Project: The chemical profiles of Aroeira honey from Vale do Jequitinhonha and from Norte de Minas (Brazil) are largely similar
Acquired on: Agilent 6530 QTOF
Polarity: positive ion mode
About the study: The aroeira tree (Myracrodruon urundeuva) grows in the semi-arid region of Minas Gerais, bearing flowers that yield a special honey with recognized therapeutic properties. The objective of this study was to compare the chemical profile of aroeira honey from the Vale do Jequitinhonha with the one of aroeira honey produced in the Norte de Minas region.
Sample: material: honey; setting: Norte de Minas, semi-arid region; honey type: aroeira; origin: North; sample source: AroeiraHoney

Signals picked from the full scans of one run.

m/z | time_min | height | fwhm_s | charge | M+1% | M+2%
291.135 | 7.66 | 5.7e3 | 4 | - | - | -
286.109 | 7.69 | 9.5e3 | 4 | 1 | 26 | -
294.135 | 7.69 | 7.0e3 | 11 | - | - | -
340.140 | 7.71 | 2.1e5 | 10 | 1 | 17 | 3
358.151 | 7.71 | 1.1e5 | 11 | 1 | 17 | 4
220.134 | 7.74 | 1.8e4 | 6 | 1 | 18 | -
322.130 | 7.74 | 9.4e3 | 12 | - | - | -
323.127 | 7.75 | 7.1e3 | 5 | - | - | -
261.132 | 7.78 | 1.4e4 | 12 | - | - | -
450.177 | 7.80 | 1.2e4 | 26 | 1 | 30 | 12
121.052 | 7.82 | 6.0e3 | 11 | 1 | 13 | -
414.156 | 7.83 | 5.6e3 | 4 | - | - | -
149.024 | 7.91 | 6.6e4 | 4 | 1 | 8 | -
301.142 | 7.91 | 5.7e4 | 3 | 1 | 17 | -
106.066 | 7.91 | 7.6e3 | 3 | - | - | -
922.011 | 7.91 | 1.8e4 | 21 | 1 | 20 | 4
259.116 | 7.93 | 1.1e4 | 4 | 1 | 16 | -
127.039 | 7.94 | 6.2e3 | 21 | - | - | -
327.135 | 7.96 | 9.1e3 | 4 | 1 | 31 | -
150.092 | 7.96 | 6.9e4 | 4 | 1 | 9 | -
179.071 | 7.96 | 4.5e4 | 4 | 1 | 12 | 2
133.065 | 7.96 | 2.2e4 | 4 | 1 | 15 | -
135.080 | 7.96 | 1.2e4 | 4 | 1 | 11 | -
161.060 | 7.96 | 1.0e4 | 4 | 1 | 13 | -
196.097 | 7.96 | 5.9e3 | 5 | 1 | 17 | -
137.060 | 7.97 | 7.1e4 | 4 | 1 | 9 | 1
109.065 | 7.97 | 1.4e4 | 4 | 1 | 16 | -
378.119 | 8.02 | 4.4e4 | 4 | 1 | 21 | -
106.066 | 8.06 | 8.0e3 | 4 | - | - | -
114.092 | 8.07 | 6.3e3 | 6 | 1 | 11 | -
431.182 | 8.15 | 2.6e4 | 4 | 1 | 25 | -
201.103 | 8.18 | 1.0e4 | 4 | 1 | 13 | -
367.101 | 8.18 | 1.0e4 | 11 | 1 | 15 | -
327.135 | 8.18 | 8.7e3 | 4 | 1 | 29 | -
380.135 | 8.19 | 2.1e4 | 4 | 1 | 32 | -
402.117 | 8.19 | 5.9e3 | 4 | 1 | 27 | -
389.178 | 8.23 | 6.2e3 | 5 | 1 | 22 | -
429.166 | 8.25 | 5.6e3 | 4 | - | - | -
367.151 | 8.26 | 1.4e4 | 7 | 1 | 20 | 6
349.140 | 8.26 | 1.2e4 | 8 | - | - | -
121.052 | 8.28 | 6.9e3 | 50 | 1 | 17 | -
106.066 | 8.29 | 6.4e3 | 5 | - | - | -
378.119 | 8.29 | 9.3e3 | 5 | 1 | 21 | -
299.104 | 8.29 | 8.0e3 | 4 | 1 | 19 | -
329.114 | 8.33 | 1.5e4 | 7 | 1 | 17 | -
345.145 | 8.38 | 1.0e4 | 3 | - | - | -
350.126 | 8.38 | 8.8e3 | 5 | - | - | -
348.145 | 8.39 | 7.3e3 | 4 | - | - | -
506.166 | 8.41 | 9.5e3 | 4 | 1 | 41 | -
449.192 | 8.42 | 1.2e4 | 5 | - | - | -
305.158 | 8.43 | 2.4e4 | 5 | 1 | 14 | -
227.127 | 8.44 | 8.3e3 | 4 | 1 | 14 | -
288.124 | 8.44 | 7.7e3 | 4 | - | - | -
304.119 | 8.46 | 9.6e3 | 4 | 1 | 25 | -
319.131 | 8.50 | 1.3e4 | 4 | 1 | 18 | -
439.150 | 8.51 | 7.4e3 | 4 | 1 | 28 | -
299.104 | 8.52 | 6.5e3 | 4 | - | - | -
210.113 | 8.54 | 8.9e3 | 4 | 1 | 13 | -
345.145 | 8.59 | 1.6e4 | 4 | 1 | 25 | -
311.103 | 8.60 | 2.0e4 | 4 | 1 | 22 | -
289.119 | 8.61 | 1.1e4 | 4 | - | - | -
111.044 | 8.61 | 5.8e3 | 5 | - | - | -
367.151 | 8.61 | 8.8e3 | 4 | 1 | 23 | -
465.187 | 8.62 | 1.7e4 | 6 | 1 | 25 | 6
227.126 | 8.64 | 5.8e3 | 4 | - | - | -
431.182 | 8.66 | 3.7e4 | 8 | 1 | 28 | -
331.130 | 8.66 | 2.4e4 | 5 | 1 | 22 | -
449.192 | 8.68 | 8.4e3 | 9 | 1 | 31 | -
289.119 | 8.75 | 1.4e5 | 4 | 1 | 17 | 3
376.175 | 8.75 | 6.8e3 | 4 | 1 | 24 | -
493.183 | 8.77 | 6.5e3 | 9 | 1 | 32 | -
288.124 | 8.80 | 1.2e4 | 3 | - | - | -
465.187 | 8.82 | 1.4e4 | 5 | 1 | 29 | 9
227.126 | 8.83 | 2.3e4 | 4 | 1 | 12 | -
371.168 | 8.84 | 5.0e4 | 5 | 1 | 17 | -
429.167 | 8.85 | 2.2e4 | 7 | 1 | 30 | -
431.182 | 8.86 | 2.2e4 | 4 | 1 | 23 | 7
102.005 | 8.86 | 1.3e4 | 5 | - | - | -
233.030 | 8.86 | 1.0e4 | 7 | 1 | 26 | -
144.996 | 8.86 | 8.6e3 | 6 | - | - | -
413.267 | 8.86 | 6.9e3 | 11 | 1 | 27 | 11
607.110 | 8.86 | 5.7e3 | 5 | 1 | 33 | -
137.060 | 8.87 | 1.4e5 | 5 | 1 | 9 | 1
109.065 | 8.87 | 8.5e4 | 5 | 1 | 9 | -
165.055 | 8.87 | 7.6e4 | 5 | 1 | 12 | -
585.129 | 8.87 | 3.6e4 | 4 | 1 | 30 | 8
385.060 | 8.87 | 2.3e4 | 5 | 1 | 19 | -
227.030 | 8.87 | 1.6e4 | 5 | 1 | 13 | -
170.031 | 8.87 | 1.2e4 | 5 | 2 | 26 | -
188.987 | 8.87 | 9.0e3 | 6 | 1 | 12 | -
373.183 | 8.87 | 8.5e3 | 5 | 1 | 20 | -
236.986 | 8.87 | 6.2e3 | 5 | - | - | -
249.008 | 8.88 | 2.4e4 | 7 | 1 | 14 | 5
187.037 | 8.88 | 2.1e4 | 5 | 1 | 11 | 10
184.029 | 8.88 | 1.3e4 | 5 | 2 | 34 | -
221.013 | 8.88 | 1.2e4 | 7 | 1 | 12 | -
567.118 | 8.88 | 1.1e4 | 4 | 1 | 31 | -
285.124 | 8.90 | 5.6e4 | 4 | 1 | 18 | -
195.092 | 8.90 | 1.5e4 | 4 | 1 | 20 | -
303.135 | 8.91 | 4.6e5 | 4 | 1 | 16 | 2
289.126 | 8.91 | 1.5e4 | 6 | 1 | 17 | -
144.081 | 8.92 | 6.1e3 | 4 | - | - | -
349.184 | 8.96 | 2.3e4 | 4 | 1 | 16 | 5
431.181 | 8.96 | 2.0e4 | 6 | - | - | -
146.061 | 8.99 | 3.7e5 | 4 | 1 | 9 | 1
211.131 | 8.99 | 2.1e4 | 5 | 1 | 10 | -
121.064 | 9.01 | 1.2e4 | 4 | 1 | 12 | -
130.159 | 9.03 | 5.1e4 | 14 | 1 | 10 | -
488.156 | 9.03 | 2.3e4 | 4 | 1 | 28 | -
227.126 | 9.03 | 7.5e3 | 5 | 1 | 20 | -
333.145 | 9.04 | 8.2e3 | 4 | - | - | -
330.134 | 9.04 | 7.3e3 | 4 | - | - | -
449.192 | 9.05 | 1.1e4 | 7 | 1 | 27 | -
299.103 | 9.06 | 1.1e4 | 4 | 1 | 20 | -
303.135 | 9.10 | 3.8e5 | 4 | 1 | 17 | 2
285.124 | 9.10 | 4.1e4 | 5 | - | - | -
195.092 | 9.10 | 1.1e4 | 4 | 1 | 21 | -
488.156 | 9.13 | 7.8e4 | 4 | 1 | 28 | 6
274.108 | 9.13 | 9.5e3 | 4 | 1 | 18 | -
209.115 | 9.16 | 1.5e4 | 4 | 1 | 12 | -
379.151 | 9.17 | 1.9e4 | 6 | 1 | 22 | 16
361.140 | 9.17 | 6.3e3 | 6 | 1 | 23 | -
244.097 | 9.18 | 5.6e4 | 4 | 1 | 16 | 3
451.214 | 9.19 | 2.4e4 | 3 | 1 | 24 | 31
435.236 | 9.19 | 1.3e4 | 4 | 1 | 31 | 50
135.117 | 9.19 | 9.8e3 | 4 | 1 | 16 | -
461.243 | 9.19 | 8.5e3 | 4 | 1 | 30 | -
153.128 | 9.19 | 8.0e3 | 5 | 1 | 19 | -
257.124 | 9.19 | 7.1e3 | 4 | - | - | -
211.131 | 9.20 | 8.1e4 | 4 | 1 | 11 | 2
273.102 | 9.20 | 1.7e4 | 5 | - | - | -
195.157 | 9.20 | 5.6e3 | 5 | - | - | -
106.065 | 9.25 | 9.0e3 | 3 | - | - | -
225.110 | 9.26 | 7.2e3 | 5 | 1 | 19 | -
411.162 | 9.27 | 2.1e4 | 5 | 1 | 23 | -
285.124 | 9.27 | 7.0e3 | 4 | 1 | 29 | -
209.115 | 9.30 | 1.4e4 | 5 | 1 | 14 | -
359.159 | 9.34 | 6.6e3 | 6 | - | - | -
144.081 | 9.35 | 7.9e4 | 4 | 1 | 10 | -
381.118 | 9.36 | 8.2e3 | 9 | 1 | 22 | -
135.044 | 9.37 | 5.0e4 | 4 | 1 | 9 | -
225.014 | 9.37 | 7.6e3 | 4 | - | - | -
347.125 | 9.37 | 7.5e3 | 4 | - | - | -
359.133 | 9.38 | 7.6e3 | 4 | - | - | -
283.108 | 9.38 | 6.2e3 | 7 | - | - | -
409.183 | 9.38 | 5.9e3 | 4 | 1 | 26 | -
302.145 | 9.40 | 7.5e3 | 7 | - | - | -
106.066 | 9.40 | 6.7e3 | 3 | - | - | -
922.010 | 9.41 | 1.6e4 | 28 | 1 | 20 | 5
393.210 | 9.42 | 1.8e4 | 4 | 1 | 19 | -
323.110 | 9.44 | 9.1e3 | 4 | 1 | 22 | -
333.152 | 9.46 | 1.8e4 | 5 | 1 | 17 | -
287.140 | 9.47 | 3.8e5 | 4 | 1 | 18 | 2
269.129 | 9.47 | 6.7e4 | 5 | 1 | 20 | 2
273.095 | 9.47 | 6.4e3 | 8 | - | - | -
411.157 | 9.50 | 7.7e3 | 5 | - | - | -
409.183 | 9.50 | 7.2e3 | 6 | 1 | 27 | -
272.092 | 9.51 | 1.3e4 | 4 | - | - | -
431.181 | 9.51 | 5.7e3 | 6 | 1 | 36 | -
337.090 | 9.54 | 8.1e3 | 5 | 1 | 22 | 9
135.044 | 9.55 | 9.0e3 | 8 | - | - | -
488.155 | 9.56 | 6.9e3 | 4 | 1 | 29 | -
106.065 | 9.57 | 6.7e3 | 5 | - | - | -
323.110 | 9.58 | 9.7e3 | 4 | 1 | 25 | -
144.044 | 9.58 | 2.0e4 | 5 | 1 | 13 | -
449.191 | 9.58 | 5.6e3 | 16 | 1 | 31 | -
190.050 | 9.59 | 1.1e4 | 6 | 1 | 16 | -
313.118 | 9.60 | 2.1e4 | 4 | 1 | 25 | -
457.197 | 9.62 | 1.2e4 | 9 | 1 | 35 | -
144.080 | 9.63 | 3.5e4 | 4 | 1 | 12 | -
419.122 | 9.63 | 5.7e3 | 3 | 1 | 27 | -
216.065 | 9.67 | 7.7e3 | 24 | 1 | 19 | -
267.113 | 9.68 | 2.7e4 | 8 | 1 | 21 | 3
144.174 | 9.69 | 2.5e4 | 11 | - | - | -
199.086 | 9.69 | 1.1e4 | 4 | 1 | 16 | -
181.075 | 9.69 | 5.7e3 | 5 | - | - | -
169.075 | 9.71 | 6.3e4 | 4 | 1 | 13 | -
309.123 | 9.71 | 2.5e4 | 4 | 1 | 24 | -
513.157 | 9.73 | 7.4e3 | 25 | - | - | -
437.235 | 9.80 | 1.6e4 | 4 | 1 | 25 | 7
371.166 | 9.80 | 8.8e3 | 5 | 1 | 20 | -
367.077 | 9.80 | 6.7e3 | 6 | 1 | 19 | 11
351.104 | 9.81 | 9.8e4 | 5 | 1 | 17 | 4
121.064 | 9.81 | 4.4e4 | 5 | 1 | 10 | -
419.094 | 9.81 | 9.8e3 | 11 | - | - | -
293.100 | 9.81 | 5.9e3 | 6 | - | - | -
243.112 | 9.82 | 3.0e4 | 4 | 1 | 19 | -
195.091 | 9.82 | 1.2e4 | 4 | 1 | 17 | -
311.112 | 9.82 | 1.2e4 | 5 | 1 | 16 | -
384.154 | 9.84 | 1.6e4 | 4 | 1 | 24 | -
273.123 | 9.87 | 6.1e3 | 5 | 1 | 18 | -
240.101 | 9.88 | 9.1e3 | 5 | 1 | 18 | -
339.133 | 9.89 | 1.8e4 | 4 | 1 | 24 | -
106.064 | 9.92 | 6.8e3 | 7 | - | - | -
131.084 | 9.92 | 6.6e3 | 5 | 1 | 18 | -
249.108 | 9.93 | 3.7e4 | 5 | 1 | 16 | -
209.116 | 9.93 | 1.9e4 | 5 | 1 | 15 | 3
377.177 | 9.93 | 1.2e4 | 4 | 1 | 17 | -
191.105 | 9.93 | 8.1e3 | 5 | 1 | 21 | -
149.094 | 9.94 | 1.0e4 | 5 | 1 | 15 | -
